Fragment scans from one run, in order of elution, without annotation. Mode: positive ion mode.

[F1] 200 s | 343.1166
{"ions": {"72.0838": 3, "86.1014": 4, "95.0528": 3, "97.0708": 1, "99.0480": 3, "105.0380": 50, "106.0424": 4, "119.0916": 2, "121.0708": 4, "125.0637": 3, "128.1124": 3, "130.1279": 3, "135.0875": 2, "137.0658": 4, "138.0375": 1, "140.0516": 9, "150.0656": 2, "153.0600": 6, "155.0770": 6, "159.0863": 2, "161.0701": 2, "163.0828": 42, "164.0844": 4, "166.0408": 2, "171.0719": 3, "181.0572": 100, "181.1010": 2, "182.0603": 10, "183.0624": 2, "187.0855": 2, "199.0670": 3, "225.0630": 1, "225.1184": 2, "249.1219": 3, "283.1598": 2, "341.2058": 5}}

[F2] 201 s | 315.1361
{"ions": {"86.1004": 1, "95.0542": 1, "105.0383": 36, "106.0408": 2, "149.0661": 100, "150.0696": 8, "151.0461": 4, "181.0561": 1, "184.1393": 2, "211.0821": 2, "252.2054": 6, "253.2075": 1, "270.2177": 12, "271.2220": 2}}

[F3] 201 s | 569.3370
{"ions": {"86.1009": 2, "164.1144": 3, "167.0756": 1, "168.1085": 1, "181.0568": 6, "183.0727": 1, "196.1416": 4, "210.1185": 2, "212.1372": 1, "219.1101": 2, "220.1054": 2, "230.1497": 2, "245.1964": 4, "249.1214": 20, "250.1245": 2, "267.1660": 5, "268.1728": 2, "277.2003": 1, "289.1785": 2, "307.1661": 1, "323.1612": 2, "323.2104": 21, "324.2130": 3, "325.2175": 1, "337.1173": 4, "353.2205": 3, "354.2277": 1, "371.2375": 4, "387.1643": 1, "389.2441": 3, "486.3042": 2, "487.3030": 1, "533.2948": 2, "567.2233": 1, "567.2975": 2, "569.3382": 100}}

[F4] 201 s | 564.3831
{"ions": {"89.0642": 47, "103.0435": 24, "130.0925": 8, "133.0916": 80, "140.0536": 10, "167.0779": 13, "177.1187": 27, "181.0593": 100, "182.0593": 12, "198.1002": 38, "202.1155": 18, "220.1269": 35, "221.1315": 8, "245.1971": 10, "249.1213": 98, "267.1674": 47, "279.1349": 14, "281.1481": 9, "289.1717": 8, "297.1753": 10, "305.1452": 11, "307.1628": 13, "321.1428": 20, "323.1642": 16, "323.2121": 26, "337.1197": 88, "338.1270": 15, "339.1313": 9, "340.1403": 10, "365.1506": 14, "371.2406": 13, "443.2564": 9, "451.2728": 11, "486.3058": 14, "547.3506": 13, "561.1857": 12}}

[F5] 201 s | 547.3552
{"ions": {"89.0648": 5, "99.0484": 6, "127.0446": 5, "133.0923": 5, "151.0454": 7, "181.0572": 21, "188.0779": 3, "207.0755": 7, "233.0870": 9, "249.1207": 4, "267.1656": 15, "275.1175": 4, "279.1356": 5, "291.1314": 5, "293.1531": 5, "319.1158": 4, "321.1538": 4, "333.2356": 4, "337.1199": 100, "338.0866": 4, "338.1247": 25, "527.3109": 4}}

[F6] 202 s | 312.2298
{"ions": {"95.0518": 2, "99.0483": 2, "105.0382": 41, "106.0405": 1, "121.1076": 1, "125.0686": 2, "133.0730": 1, "137.0685": 1, "141.0759": 2, "147.1241": 1, "149.0658": 100, "149.1013": 1, "150.0691": 3, "151.0470": 5, "166.1294": 1, "169.1062": 1, "178.0864": 2, "179.0379": 1, "179.0923": 3, "181.0562": 5, "182.0797": 3, "183.0866": 1, "193.0957": 1, "196.1423": 1, "197.1030": 5, "207.0887": 6, "210.0769": 3, "211.0848": 3, "225.1001": 43, "226.1038": 7, "239.1123": 1, "252.2071": 3, "267.1132": 2, "270.2173": 3, "310.1826": 1}}

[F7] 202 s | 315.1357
{"ions": {"77.0429": 1, "95.0542": 1, "99.0481": 1, "105.0382": 37, "106.0411": 2, "149.0662": 100, "150.0692": 10, "151.0460": 5, "151.0690": 1, "181.0569": 1, "184.1418": 2, "225.1012": 1, "252.2063": 6, "270.2173": 10, "271.2193": 2}}

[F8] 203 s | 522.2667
{"ions": {"86.1015": 4, "128.1122": 14, "133.0701": 5, "137.0647": 10, "141.1073": 8, "151.0470": 5, "156.0874": 100, "157.0895": 7, "158.1034": 4, "163.0811": 8, "168.0870": 8, "174.0974": 30, "175.1037": 5, "181.0566": 17, "183.0993": 12, "184.0844": 6, "185.1158": 6, "187.1142": 4, "193.0934": 5, "201.1114": 14, "219.1117": 4, "241.2017": 12, "267.1671": 8, "269.1977": 5, "275.1022": 5, "293.1491": 4, "293.1710": 5, "295.1408": 3, "337.1171": 3, "342.1965": 22, "343.1938": 8, "358.2469": 5, "360.2066": 13, "361.2093": 4, "519.1306": 7, "522.2625": 6}}

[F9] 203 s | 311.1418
{"ions": {"77.0449": 4, "105.0381": 46, "105.0732": 3, "121.0695": 5, "121.1053": 4, "125.0640": 4, "128.0694": 3, "129.0758": 3, "130.0699": 2, "149.0656": 100, "151.0460": 30, "161.0172": 2, "163.0381": 2, "163.1147": 3, "167.0403": 2, "171.1232": 2, "174.0757": 3, "179.0921": 8, "181.0565": 9, "181.0873": 2, "197.0672": 2, "197.1079": 4, "207.0602": 5, "207.0883": 6, "209.1229": 3, "210.0740": 3, "225.1001": 77, "226.1048": 12, "235.0910": 3, "247.0202": 3, "251.1070": 6, "267.1138": 3, "291.1717": 3, "293.1503": 4, "309.1805": 30}}

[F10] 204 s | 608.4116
{"ions": {"87.0487": 6, "89.0641": 53, "90.0679": 2, "103.0437": 2, "107.0763": 2, "117.0959": 2, "131.0764": 3, "133.0913": 100, "134.0952": 7, "175.1040": 7, "177.1193": 48, "178.1230": 2, "181.0557": 3, "219.1297": 2, "219.1670": 2, "221.1474": 9, "223.1579": 2, "265.1734": 4, "267.1679": 40, "268.1683": 5, "291.1313": 3, "293.1705": 7, "294.1590": 2, "295.1646": 2, "309.2030": 3, "327.2173": 2, "337.1203": 5, "365.1539": 6, "367.1894": 2, "371.2401": 2, "378.2676": 3, "547.3584": 3, "563.2026": 2, "591.3839": 25, "592.3909": 8, "608.4124": 11}}

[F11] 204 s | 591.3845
{"ions": {"87.0483": 6, "89.0640": 76, "103.0434": 8, "117.0951": 4, "131.0756": 4, "133.0917": 100, "134.0943": 5, "137.0680": 4, "145.1410": 10, "151.0454": 6, "177.1203": 40, "178.1262": 4, "181.0563": 7, "181.1048": 7, "221.1470": 6, "247.1467": 4, "267.1677": 16, "275.0998": 48, "275.1357": 8, "276.1043": 6, "277.1133": 5, "293.1485": 10, "303.1008": 6, "307.1635": 4, "309.1802": 7, "319.1308": 6, "321.1925": 3, "323.1570": 4, "337.1241": 15, "338.1277": 3, "349.1834": 4, "351.1932": 5, "365.1563": 4, "547.3569": 3, "571.3311": 3, "591.3851": 4}}

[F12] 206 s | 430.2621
{"ions": {"81.0740": 3, "84.0847": 4, "87.0486": 1, "99.0484": 6, "102.0964": 7, "115.0440": 14, "123.1220": 17, "124.1255": 2, "159.0724": 34, "160.0768": 2, "176.1000": 4, "181.0571": 1, "216.1324": 100, "217.1356": 11, "218.1385": 1, "242.1483": 7, "298.2114": 1, "430.2623": 11}}

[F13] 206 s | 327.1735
{"ions": {"95.0536": 5, "103.0587": 5, "105.0744": 6, "107.0540": 3, "119.0539": 3, "121.0702": 19, "122.0431": 6, "131.0559": 11, "133.0702": 22, "135.0865": 8, "137.0657": 100, "138.0691": 10, "139.0800": 3, "145.0695": 5, "149.0660": 3, "151.0816": 12, "155.0706": 3, "157.0730": 4, "163.0819": 34, "175.0820": 7, "181.0571": 4, "187.0856": 3, "189.0974": 4, "193.1422": 11, "199.0826": 6, "203.0668": 3, "207.1574": 3, "211.1527": 6, "223.0866": 9, "225.0651": 5, "225.1677": 3, "235.1227": 4, "241.0970": 6, "263.1184": 4, "284.2335": 6, "325.2151": 28}}

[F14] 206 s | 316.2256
{"ions": {"86.1014": 3, "95.0544": 1, "105.0383": 38, "106.0418": 2, "137.0657": 1, "149.0663": 100, "150.0699": 10, "150.1345": 1, "166.1304": 1, "168.1437": 1, "181.0580": 2, "188.0788": 4, "196.1419": 4, "210.1584": 5, "213.1138": 1, "240.1025": 1, "241.1088": 4, "252.2067": 39, "253.2090": 6, "254.2115": 1, "256.1102": 2, "270.2184": 42, "271.2223": 7, "283.1171": 2, "316.2237": 2}}

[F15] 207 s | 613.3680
{"ions": {"151.0492": 3, "170.0699": 9, "181.0557": 8, "227.0669": 4, "245.0813": 7, "263.0924": 17, "267.1655": 13, "268.1714": 5, "285.1433": 34, "286.1488": 4, "295.1636": 4, "296.1707": 4, "297.1454": 7, "299.1667": 5, "301.1086": 22, "301.1635": 3, "302.1095": 7, "319.1191": 55, "320.1188": 6, "337.1164": 10, "338.1205": 5, "347.1658": 3, "348.1380": 3, "349.1759": 16, "351.1617": 17, "351.1932": 41, "352.2053": 4, "353.1730": 8, "353.2102": 18, "355.1938": 6, "365.1529": 4, "367.1854": 4, "367.2292": 4, "611.2311": 4, "611.2957": 4, "613.3688": 100}}

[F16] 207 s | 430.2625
{"ions": {"81.0746": 3, "84.0865": 4, "95.0913": 1, "99.0489": 6, "102.0963": 8, "115.0440": 13, "121.0695": 2, "123.1214": 15, "124.1267": 2, "128.1120": 1, "135.0876": 1, "151.0853": 2, "153.0645": 1, "159.0486": 1, "159.0720": 36, "160.0751": 4, "165.1001": 2, "167.0775": 3, "168.0837": 1, "175.0822": 1, "176.0985": 3, "181.0580": 1, "209.0630": 1, "216.1324": 100, "217.1354": 9, "218.1386": 1, "227.0713": 1, "242.1489": 7, "243.1506": 2, "245.0807": 4, "263.0910": 5, "301.1072": 4, "319.1203": 6, "320.1257": 1, "427.2849": 1, "430.2597": 9}}

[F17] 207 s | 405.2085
{"ions": {"79.0585": 2, "105.0761": 2, "107.0530": 3, "109.0693": 1, "121.0694": 1, "123.0498": 2, "123.0852": 1, "131.0556": 4, "133.0707": 3, "136.0815": 8, "137.0660": 3, "147.0513": 1, "151.0818": 2, "152.0522": 2, "153.0617": 2, "159.0878": 1, "161.0664": 8, "163.0825": 11, "167.0776": 100, "168.0819": 8, "169.0751": 1, "175.0816": 2, "179.0779": 2, "181.0933": 4, "187.0807": 2, "189.1000": 2, "192.0874": 2, "193.0940": 14, "194.0978": 2, "201.1011": 2, "219.1100": 5, "233.1256": 3, "249.1670": 2, "291.1129": 2, "323.1406": 2, "405.2075": 2}}

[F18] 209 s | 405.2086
{"ions": {"103.0592": 2, "105.0411": 2, "107.0548": 3, "115.0592": 1, "123.0507": 2, "124.0572": 2, "131.0545": 4, "133.0711": 4, "135.0851": 2, "136.0821": 2, "137.0658": 3, "139.0825": 1, "149.0668": 1, "151.0459": 2, "151.0819": 2, "152.0541": 3, "158.0798": 2, "159.0876": 1, "161.0673": 6, "162.0720": 2, "163.0826": 11, "167.0777": 100, "168.0810": 11, "173.0670": 2, "175.0848": 2, "179.0789": 3, "181.0944": 5, "187.0835": 3, "193.0940": 13, "201.0962": 1, "205.0928": 1, "219.1120": 5, "233.1260": 2, "249.1207": 1, "263.1229": 1, "323.1415": 2}}

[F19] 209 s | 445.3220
{"ions": {"72.0856": 10, "73.0889": 2, "86.1010": 51, "87.1044": 5, "105.0385": 1, "105.0748": 5, "120.0726": 6, "127.0800": 1, "132.1087": 1, "149.0662": 1, "165.1028": 1, "185.1450": 1, "185.1743": 9, "194.1269": 1, "199.1893": 100, "200.1922": 11, "201.1319": 9, "202.1348": 1, "203.0491": 1, "213.1669": 4, "219.1436": 26, "220.1460": 2, "227.1852": 44, "228.1878": 5, "229.1883": 1, "243.1286": 1, "314.2235": 1, "326.2600": 4, "442.2715": 2}}

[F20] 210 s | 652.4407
{"ions": {"89.0642": 9, "133.0922": 14, "134.0965": 1, "175.1024": 1, "177.1193": 7, "221.1482": 1, "307.1666": 4, "308.1665": 1, "335.1630": 1, "337.1201": 100, "337.1742": 1, "338.1233": 18, "339.1281": 4, "351.1937": 1, "367.2237": 1, "635.4144": 3, "636.4169": 1, "652.4401": 2}}

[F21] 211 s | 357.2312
{"ions": {"81.0752": 11, "84.0836": 7, "86.1009": 6, "93.0750": 6, "99.0488": 10, "102.0958": 9, "105.0388": 34, "113.1125": 11, "115.0450": 7, "121.0703": 7, "123.1224": 21, "129.0755": 6, "132.0877": 10, "141.1085": 17, "143.1009": 27, "145.0582": 19, "153.0600": 6, "156.0876": 100, "159.0735": 37, "163.0821": 44, "168.0901": 12, "174.0994": 26, "176.0958": 6, "183.0997": 15, "184.0832": 7, "201.1115": 7, "202.1162": 49, "216.1340": 54, "217.1401": 10, "242.1484": 6, "245.0823": 8, "250.1648": 11, "263.0924": 6, "324.2326": 7, "355.1878": 7, "355.2349": 6}}

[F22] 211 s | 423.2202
{"ions": {"121.0695": 5, "123.0494": 5, "131.0539": 5, "133.0692": 9, "161.0639": 6, "162.9879": 6, "167.0775": 100, "168.0788": 14, "174.0696": 11, "175.0781": 5, "180.1112": 13, "180.9984": 11, "181.0921": 5, "187.0832": 5, "193.0947": 14, "205.0945": 8, "206.0980": 8, "217.0941": 11, "218.0981": 8, "219.1103": 7, "223.0982": 7, "233.0859": 46, "249.1034": 11, "251.0983": 22, "301.1684": 6, "316.1080": 5, "337.1725": 6, "355.1868": 5, "373.1969": 7, "383.1803": 52, "384.1852": 14, "401.1940": 6, "405.2090": 7, "421.2021": 18, "421.2435": 7, "423.2162": 41}}

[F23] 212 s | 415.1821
{"ions": {"167.0779": 1, "171.0412": 3, "173.0655": 3, "181.0580": 1, "189.0530": 4, "205.0937": 3, "207.0625": 1, "209.0578": 6, "215.0737": 1, "217.0969": 3, "227.0327": 1, "227.0689": 26, "228.0714": 2, "245.0803": 85, "246.0837": 9, "247.0865": 1, "263.0916": 100, "264.0954": 9, "265.0967": 2, "268.0952": 1, "281.1040": 8, "286.1100": 2, "315.1014": 1, "413.2372": 1, "415.1821": 7}}

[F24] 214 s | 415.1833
{"ions": {"86.0993": 2, "109.0640": 1, "121.0708": 1, "132.1076": 1, "135.0883": 1, "139.0815": 2, "141.1068": 5, "151.0823": 1, "169.1072": 2, "171.0400": 2, "173.0656": 1, "181.0579": 2, "185.1046": 1, "189.0518": 3, "201.0535": 1, "207.0646": 1, "209.0593": 5, "211.1177": 10, "227.0694": 25, "228.0720": 3, "233.0885": 2, "245.0269": 2, "245.0807": 89, "246.0822": 6, "249.0741": 1, "263.0926": 100, "264.0968": 7, "265.0944": 3, "281.1024": 8, "286.1124": 1, "341.1357": 1, "412.2490": 2, "413.2046": 1, "413.2336": 2, "415.1855": 6}}

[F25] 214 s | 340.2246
{"ions": {"86.1013": 11, "95.0547": 10, "95.0922": 8, "105.0382": 77, "110.0762": 44, "121.0705": 15, "125.1029": 6, "129.0757": 10, "130.0782": 13, "135.0878": 9, "136.0916": 6, "144.0874": 42, "145.1026": 6, "149.1018": 8, "153.0617": 6, "156.0857": 14, "157.0848": 6, "160.0592": 6, "163.0827": 100, "171.0990": 6, "175.1231": 6, "181.0576": 49, "182.0671": 8, "183.0991": 12, "184.0892": 8, "202.1424": 7, "228.1245": 7, "229.1659": 15, "230.1692": 6, "237.1565": 6, "263.0923": 8, "296.1873": 7, "321.2323": 16, "324.1866": 6, "338.1245": 14, "338.1616": 5}}

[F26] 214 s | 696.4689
{"ions": {"89.0640": 51, "103.0432": 7, "131.0767": 8, "133.0913": 100, "134.0950": 12, "151.0463": 6, "177.1206": 40, "263.0927": 8, "307.1658": 10, "323.1304": 6, "323.1595": 9, "325.1737": 10, "337.1208": 10, "341.1451": 11, "343.1605": 8, "351.1958": 17, "365.1530": 8, "365.2135": 10, "379.1893": 9, "379.2235": 9, "380.1847": 9, "381.2057": 27, "383.2269": 12, "393.2067": 9, "395.2231": 9, "397.1994": 9, "401.0926": 8, "409.2369": 14, "415.1869": 8, "445.2010": 10, "509.2259": 10, "511.2466": 24, "513.2626": 9, "549.1807": 6, "679.4446": 18, "696.4749": 16}}

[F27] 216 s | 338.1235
{"ions": {"86.1028": 53, "99.0463": 42, "105.0357": 30, "107.0557": 43, "109.0743": 29, "110.0765": 100, "121.0718": 52, "123.0517": 29, "123.0862": 37, "133.1083": 32, "135.0916": 29, "143.0846": 29, "144.0877": 92, "147.0859": 29, "149.1034": 54, "156.0866": 65, "167.0760": 45, "171.0963": 54, "174.1095": 28, "179.0741": 46, "184.0879": 29, "185.1412": 34, "228.1209": 41, "249.1535": 42, "319.1665": 36, "321.2287": 35, "338.1221": 93}}

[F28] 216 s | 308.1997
{"ions": {"85.0331": 2, "91.0597": 2, "93.0731": 4, "99.0508": 3, "103.0594": 6, "105.0458": 3, "105.0767": 3, "113.0642": 2, "120.0884": 3, "121.0702": 100, "122.0736": 7, "135.0870": 3, "148.0819": 17, "149.0702": 2, "164.1189": 2, "167.0807": 3, "194.0958": 4, "194.1313": 2, "215.0345": 4, "225.1012": 2, "247.1385": 3, "289.1551": 7, "291.1674": 4}}

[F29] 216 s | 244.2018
{"ions": {"79.0579": 5, "86.1007": 8, "93.0752": 6, "95.0904": 6, "114.1335": 11, "121.0707": 11, "121.1059": 11, "122.1109": 5, "124.1179": 9, "128.1494": 5, "142.1286": 38, "152.0380": 10, "156.1448": 25, "157.1502": 6, "159.0448": 6, "170.1989": 6, "180.1826": 9, "198.1942": 100, "199.2005": 10}}

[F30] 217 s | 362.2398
{"ions": {"73.0320": 27, "80.0596": 12, "87.0492": 8, "89.0641": 64, "102.0735": 20, "105.0381": 80, "106.0419": 6, "124.0863": 11, "125.0660": 9, "133.0924": 31, "137.0678": 8, "139.0836": 7, "144.0912": 6, "149.1045": 6, "151.0581": 7, "151.0782": 8, "159.1259": 6, "163.0832": 100, "163.1197": 6, "164.0875": 18, "167.0750": 6, "174.1139": 7, "177.1203": 9, "181.0580": 7, "184.0499": 12, "189.1194": 7, "207.1125": 6, "215.0277": 9, "216.1368": 7, "297.1364": 6}}

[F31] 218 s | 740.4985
{"ions": {"87.0500": 8, "89.0642": 62, "131.0776": 13, "133.0918": 100, "134.0963": 6, "145.0582": 5, "159.1059": 4, "175.1017": 8, "177.1201": 53, "178.1240": 5, "181.0586": 15, "221.1467": 10, "265.1753": 11, "279.1497": 8, "309.2065": 5, "337.1205": 6, "365.1485": 5, "423.0908": 6, "423.2183": 13, "429.1737": 20, "723.3857": 6, "723.4728": 22, "724.4724": 10, "738.4598": 5, "740.4996": 19}}

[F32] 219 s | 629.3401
{"ions": {"149.0672": 8, "151.0453": 1, "181.0574": 2, "181.1049": 2, "199.0843": 3, "211.0855": 8, "212.0896": 2, "221.1071": 2, "223.0853": 8, "223.1221": 6, "224.0901": 1, "225.1025": 3, "237.1017": 21, "238.1075": 5, "239.1177": 4, "250.1100": 2, "251.1184": 9, "251.1533": 6, "252.1188": 1, "253.1329": 4, "255.1121": 2, "261.1398": 19, "262.1419": 3, "279.1509": 100, "280.1125": 1, "280.1540": 23, "281.1578": 2, "297.1621": 41, "298.1665": 8, "319.1314": 1, "319.1642": 2, "450.3325": 1, "626.3607": 2, "627.3788": 2}}

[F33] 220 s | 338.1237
{"ions": {"86.1012": 56, "107.0910": 27, "109.0695": 28, "121.1049": 25, "129.0744": 26, "137.0657": 25, "149.1043": 28, "153.0924": 25, "154.1274": 24, "155.0404": 33, "163.0831": 25, "163.1184": 33, "170.0652": 94, "181.0597": 31, "181.1283": 35, "188.0801": 40, "239.0439": 28, "267.1704": 52, "300.2094": 33, "318.2199": 82, "336.1998": 39, "336.2342": 100, "338.1216": 98}}

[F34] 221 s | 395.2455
{"ions": {"73.0318": 11, "80.0601": 10, "81.0364": 7, "89.0645": 100, "102.0726": 18, "105.0390": 10, "107.0562": 8, "107.0751": 9, "111.0809": 14, "121.0703": 16, "124.0882": 18, "131.0760": 9, "133.0927": 80, "134.0957": 9, "135.0914": 9, "137.0663": 15, "144.0861": 12, "149.0684": 12, "149.1059": 7, "177.1189": 29, "188.0792": 8, "192.0922": 8, "193.1445": 7, "217.1096": 8, "262.1672": 8, "337.1772": 7, "393.2114": 32, "393.2514": 19}}

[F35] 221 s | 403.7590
{"ions": {"73.0327": 21, "80.0601": 16, "89.0643": 90, "111.0847": 15, "121.0725": 16, "133.0920": 100, "137.1018": 14, "144.0836": 22, "144.1066": 21, "145.1099": 14, "149.0666": 19, "151.0490": 19, "152.0757": 14, "153.0988": 14, "159.0872": 14, "161.0718": 16, "163.0388": 18, "166.0975": 12, "167.0783": 14, "177.1192": 53, "181.0585": 12, "196.0952": 18, "205.1025": 17, "206.1332": 12, "207.0654": 34, "215.0331": 14, "218.1057": 14, "240.1268": 18, "249.1301": 25, "251.0902": 43, "262.1438": 15, "277.1071": 30, "285.1980": 12, "321.1323": 17, "381.2085": 28, "401.2391": 17}}

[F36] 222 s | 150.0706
{"ions": {"77.0432": 21, "78.0469": 1, "95.0540": 30, "96.0564": 2, "105.0402": 100, "106.0443": 9, "150.0699": 2}}

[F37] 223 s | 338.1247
{"ions": {"95.0540": 7, "105.0391": 100, "106.0429": 21, "130.0716": 28, "131.0744": 4, "145.0245": 10, "146.1039": 4, "149.0670": 21, "150.0696": 8, "160.9994": 11, "163.0360": 23, "164.0407": 4, "176.0786": 27, "179.0102": 24, "180.0142": 6, "181.0474": 16, "197.0212": 43, "198.0239": 12, "201.0154": 4, "207.0644": 15, "215.0335": 77, "216.0371": 15, "219.0266": 4, "225.0749": 12, "230.0809": 60, "231.0844": 15, "232.0802": 6, "233.0454": 6, "241.0507": 4, "249.0569": 5, "267.0676": 32, "268.0706": 14, "285.0788": 47, "286.0823": 25, "287.0826": 5, "289.0717": 5}}

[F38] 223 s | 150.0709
{"ions": {"77.0434": 22, "78.0470": 2, "95.0544": 32, "96.0577": 2, "105.0406": 100, "106.0442": 9, "150.0710": 1}}

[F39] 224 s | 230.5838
{"ions": {"77.0425": 7, "95.0549": 10, "100.9962": 2, "105.0397": 100, "106.0420": 10, "117.0071": 2, "119.0082": 2, "137.0196": 2, "145.0256": 2, "149.0677": 53, "150.0713": 11, "160.9997": 9, "163.0354": 4, "179.0105": 22, "181.0480": 3, "197.0226": 41, "198.0254": 3, "215.0339": 59, "216.0389": 6}}

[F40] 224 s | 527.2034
{"ions": {"125.0660": 1, "140.0542": 3, "153.0625": 9, "154.0698": 3, "155.0780": 4, "181.0589": 100, "182.0623": 10, "183.0649": 1, "185.0904": 23, "186.0944": 3, "199.0705": 5, "325.1091": 6, "326.1110": 1, "343.1203": 2}}

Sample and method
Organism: Homo sapiens
MS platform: maXis
Preparation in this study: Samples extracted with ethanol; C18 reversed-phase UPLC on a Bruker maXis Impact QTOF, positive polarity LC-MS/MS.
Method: C18 RP-UPLC maXis Impact positive mode
Material: feces
Clinical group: healthy late preterm infant
